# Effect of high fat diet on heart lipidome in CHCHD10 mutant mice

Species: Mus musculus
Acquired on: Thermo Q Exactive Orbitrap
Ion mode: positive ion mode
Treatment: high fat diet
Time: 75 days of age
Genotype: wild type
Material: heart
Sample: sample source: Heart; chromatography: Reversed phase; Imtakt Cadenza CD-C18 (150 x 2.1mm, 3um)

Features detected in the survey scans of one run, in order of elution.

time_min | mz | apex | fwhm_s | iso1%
22.24 | 846.694 | 2.9e6 | 11 | 53
22.24 | 872.709 | 2.5e6 | 11 | 55
22.24 | 586.592 | 1.7e6 | 8 | 38
22.24 | 780.670 | 1.6e6 | 12 | 55
22.24 | 680.665 | 1.2e6 | 9 | 49
22.24 | 754.655 | 9.9e5 | 11 | 44
22.24 | 264.268 | 5.8e5 | 9 | -
22.24 | 760.620 | 5.4e5 | 8 | 34
22.24 | 672.592 | 5.1e5 | 7 | -
22.24 | 787.639 | 3.8e5 | 15 | -
22.24 | 684.650 | 3.5e5 | 13 | -
22.24 | 895.697 | 3.2e5 | 14 | -
22.26 | 723.733 | 5.0e6 | 8 | 57
22.26 | 709.717 | 3.9e6 | 8 | 52
22.26 | 660.569 | 3.0e6 | 9 | 52
22.26 | 666.647 | 2.2e6 | 8 | 40
22.26 | 806.686 | 1.5e6 | 21 | 55
22.26 | 695.701 | 1.1e6 | 9 | 57
22.26 | 369.336 | 6.6e5 | 9 | 27
22.26 | 811.640 | 3.5e5 | 9 | -
22.26 | 809.698 | 3.4e5 | 13 | -
22.26 | 785.623 | 3.1e5 | 15 | -
22.26 | 780.629 | 3.1e5 | 11 | 52
22.28 | 580.602 | 9.7e5 | 9 | 39
22.28 | 1006.784 | 7.1e5 | 14 | 68
22.29 | 824.654 | 6.7e6 | 11 | 67
22.29 | 844.735 | 1.3e6 | 13 | -
22.29 | 607.566 | 9.1e5 | 8 | 46
22.29 | 846.636 | 7.2e5 | 8 | 60
22.29 | 589.555 | 6.1e5 | 16 | 41
22.31 | 788.650 | 3.7e5 | 8 | 80
22.31 | 624.595 | 3.5e5 | 14 | 46
22.33 | 898.724 | 4.3e5 | 26 | -
22.35 | 749.548 | 3.2e6 | 7 | 67
22.37 | 981.278 | 1.7e6 | 8 | 85
22.37 | 980.278 | 1.7e6 | 8 | -
22.37 | 771.603 | 1.2e6 | 8 | 40
22.37 | 786.638 | 1.1e6 | 18 | -
22.37 | 765.522 | 9.1e5 | 7 | 53
22.37 | 737.057 | 4.3e5 | 85 | -
22.37 | 535.379 | 4.1e5 | 8 | -
22.37 | 467.316 | 3.3e5 | 8 | -
22.37 | 441.300 | 3.0e5 | 7 | -
22.39 | 843.731 | 2.6e6 | 12 | -
22.39 | 656.582 | 2.3e6 | 11 | -
22.39 | 792.553 | 1.5e6 | 14 | 42
22.39 | 626.590 | 1.0e6 | 8 | 47
22.39 | 1014.787 | 7.9e5 | 6 | 64
22.39 | 768.672 | 7.4e5 | 8 | 57
22.39 | 758.629 | 6.8e5 | 13 | -
22.39 | 732.614 | 6.4e5 | 12 | 48
22.39 | 645.489 | 5.4e5 | 9 | 57
22.39 | 764.522 | 5.3e5 | 9 | -
22.39 | 577.426 | 4.4e5 | 7 | 57
22.39 | 982.782 | 4.3e5 | 8 | 79
22.39 | 1036.767 | 4.2e5 | 8 | -
22.39 | 1035.760 | 3.9e5 | 8 | -
22.39 | 571.473 | 3.5e5 | 6 | -
22.39 | 874.786 | 3.4e5 | 5 | -
22.39 | 545.457 | 3.3e5 | 13 | -
22.39 | 790.538 | 3.3e5 | 19 | 53
22.39 | 591.441 | 3.1e5 | 7 | -
22.41 | 597.488 | 6.8e6 | 11 | 42
22.41 | 651.647 | 2.4e6 | 7 | 20
22.41 | 654.603 | 2.2e6 | 9 | 61
22.41 | 680.618 | 2.1e6 | 13 | 50
22.41 | 904.759 | 1.2e6 | 13 | 71
22.41 | 930.775 | 9.6e5 | 14 | 71
22.41 | 794.688 | 9.4e5 | 8 | 52
22.41 | 812.696 | 9.0e5 | 11 | -
22.41 | 1033.804 | 7.4e5 | 8 | -
22.41 | 759.634 | 7.4e5 | 25 | -
22.41 | 627.570 | 6.3e5 | 7 | -
22.41 | 385.273 | 5.1e5 | 6 | -
22.41 | 1008.798 | 4.9e5 | 5 | -
22.41 | 908.732 | 4.5e5 | 15 | -
22.41 | 961.700 | 4.4e5 | 8 | -
22.41 | 698.607 | 3.8e5 | 7 | -
22.41 | 621.486 | 3.8e5 | 12 | -
22.41 | 509.363 | 3.7e5 | 9 | 49
22.41 | 820.701 | 3.2e5 | 11 | -
22.41 | 860.710 | 3.1e5 | 8 | -
22.43 | 577.519 | 2.5e6 | 11 | 46
22.43 | 1004.788 | 1.9e6 | 9 | 52
22.43 | 830.661 | 1.4e6 | 7 | 58
22.43 | 674.607 | 1.0e6 | 8 | 35
22.43 | 838.670 | 8.0e5 | 8 | 55
22.43 | 676.659 | 7.9e5 | 9 | 47
22.43 | 619.566 | 6.4e5 | 9 | -
22.43 | 620.573 | 5.2e5 | 5 | -
22.43 | 282.279 | 3.6e5 | 29 | -
22.43 | 617.606 | 3.3e5 | 9 | -
22.43 | 1028.793 | 3.1e5 | 14 | -
22.45 | 841.680 | 3.7e6 | 11 | 55
22.45 | 648.606 | 3.4e6 | 7 | 53
22.45 | 832.700 | 2.0e6 | 18 | -
22.45 | 644.635 | 1.7e6 | 11 | 43
22.45 | 782.571 | 1.0e6 | 44 | -
22.45 | 389.305 | 6.2e5 | 8 | -
22.45 | 630.596 | 4.1e5 | 8 | -
22.45 | 879.744 | 4.0e5 | 12 | -
22.45 | 531.492 | 4.0e5 | 7 | -
22.45 | 463.429 | 3.4e5 | 6 | -
22.47 | 668.654 | 6.6e6 | 9 | 54
22.47 | 614.573 | 5.3e6 | 9 | 24
22.47 | 835.599 | 4.3e6 | 9 | 51
22.47 | 625.632 | 3.4e6 | 8 | 22
22.47 | 662.644 | 2.8e6 | 11 | 49
22.47 | 796.632 | 2.5e6 | 12 | -
22.47 | 760.585 | 2.0e6 | 41 | -
22.47 | 744.647 | 1.5e6 | 9 | 52
22.47 | 856.718 | 1.1e6 | 7 | -
22.47 | 806.570 | 1.0e6 | 41 | -
22.47 | 870.695 | 9.9e5 | 7 | 51
22.47 | 706.634 | 9.0e5 | 8 | -
22.47 | 921.752 | 6.7e5 | 11 | 83
22.47 | 840.684 | 6.4e5 | 8 | -
22.47 | 914.779 | 6.0e5 | 11 | -
22.47 | 809.586 | 4.8e5 | 21 | -
22.47 | 477.445 | 4.5e5 | 12 | -
22.47 | 870.732 | 3.9e5 | 5 | -
22.49 | 718.634 | 1.9e6 | 14 | 58
22.49 | 758.568 | 1.2e6 | 42 | -
22.49 | 742.632 | 8.7e5 | 7 | 66
22.49 | 726.638 | 7.9e5 | 6 | 43
22.49 | 1170.852 | 5.0e5 | 5 | -
22.49 | 585.487 | 4.5e5 | 5 | -
22.49 | 698.664 | 4.5e5 | 7 | -
22.49 | 748.528 | 4.2e5 | 9 | -
22.49 | 661.952 | 4.1e5 | 51 | -
22.51 | 737.749 | 4.1e6 | 6 | 59
22.51 | 723.733 | 4.1e6 | 7 | 49
22.51 | 1056.822 | 2.2e6 | 9 | 72
22.51 | 658.611 | 1.6e6 | 6 | -
22.51 | 680.665 | 1.5e6 | 8 | 49
22.51 | 811.602 | 1.3e6 | 41 | -
22.51 | 694.682 | 1.3e6 | 7 | 41
22.51 | 600.606 | 9.6e5 | 5 | 38
22.51 | 673.518 | 6.0e5 | 6 | -
22.51 | 785.588 | 4.7e5 | 27 | -
22.51 | 888.765 | 4.4e5 | 12 | -
22.51 | 264.268 | 3.9e5 | 7 | -
22.53 | 1030.804 | 3.2e6 | 12 | 58
22.53 | 1058.815 | 3.1e6 | 7 | 60
22.53 | 608.670 | 2.6e6 | 8 | 56
22.53 | 683.599 | 2.3e6 | 8 | 51
22.53 | 700.624 | 1.8e6 | 8 | 50
22.53 | 651.527 | 1.1e6 | 6 | 33
22.53 | 1078.819 | 7.2e5 | 8 | -
22.53 | 807.573 | 6.2e5 | 16 | -
22.53 | 794.566 | 6.2e5 | 17 | -
22.53 | 995.766 | 5.2e5 | 6 | -
22.53 | 916.707 | 4.8e5 | 12 | -
22.53 | 576.507 | 4.6e5 | 8 | -
22.53 | 1082.833 | 3.8e5 | 8 | -
22.55 | 547.472 | 2.6e6 | 8 | 41
22.55 | 708.612 | 2.2e6 | 7 | 50
22.55 | 734.630 | 1.8e6 | 6 | 53
22.55 | 676.623 | 1.2e6 | 7 | -
22.55 | 682.599 | 1.2e6 | 7 | -
22.55 | 1075.841 | 8.7e5 | 5 | -
22.55 | 759.573 | 7.8e5 | 38 | -
22.55 | 720.687 | 3.9e5 | 8 | -
22.55 | 572.525 | 3.8e5 | 27 | -
22.55 | 869.723 | 3.7e5 | 14 | -
22.55 | 908.785 | 3.7e5 | 5 | -
22.55 | 777.558 | 3.6e5 | 13 | -
22.57 | 920.311 | 6.8e6 | 8 | 75
22.57 | 858.718 | 2.9e6 | 12 | 47
22.57 | 659.595 | 2.1e6 | 14 | 48
22.57 | 833.704 | 1.4e6 | 16 | -
22.57 | 787.604 | 1.4e6 | 38 | -
22.57 | 781.613 | 9.2e5 | 5 | -
22.57 | 882.718 | 9.0e5 | 16 | -
22.57 | 933.794 | 5.5e5 | 8 | -
22.57 | 990.788 | 3.7e5 | 10 | -
22.59 | 1055.295 | 7.8e5 | 8 | 90
22.59 | 1054.294 | 7.4e5 | 9 | -
22.59 | 637.558 | 5.7e5 | 9 | -
22.61 | 337.273 | 4.4e6 | 23 | -
22.61 | 787.667 | 3.7e6 | 8 | -
22.61 | 788.615 | 3.5e6 | 15 | 48
22.61 | 813.688 | 1.6e6 | 5 | -
22.61 | 789.678 | 6.3e5 | 7 | -
22.61 | 877.804 | 5.6e5 | 20 | -
22.61 | 909.737 | 4.5e5 | 15 | -
22.61 | 802.687 | 4.2e5 | 13 | -
22.63 | 1169.740 | 2.1e6 | 10 | 68
22.63 | 851.482 | 2.0e6 | 12 | 48
22.63 | 782.684 | 1.6e6 | 13 | 52
22.63 | 395.352 | 4.9e5 | 10 | -
22.63 | 600.427 | 3.6e5 | 8 | -
22.65 | 833.472 | 4.4e6 | 13 | 62
22.65 | 617.513 | 4.1e6 | 13 | 42
22.65 | 1034.817 | 1.6e6 | 13 | 62
22.65 | 754.651 | 8.8e5 | 9 | 55
22.65 | 1187.752 | 7.7e5 | 12 | 79
22.65 | 659.561 | 4.6e5 | 8 | -
22.65 | 838.628 | 4.4e5 | 10 | -
22.65 | 904.829 | 3.7e5 | 12 | -
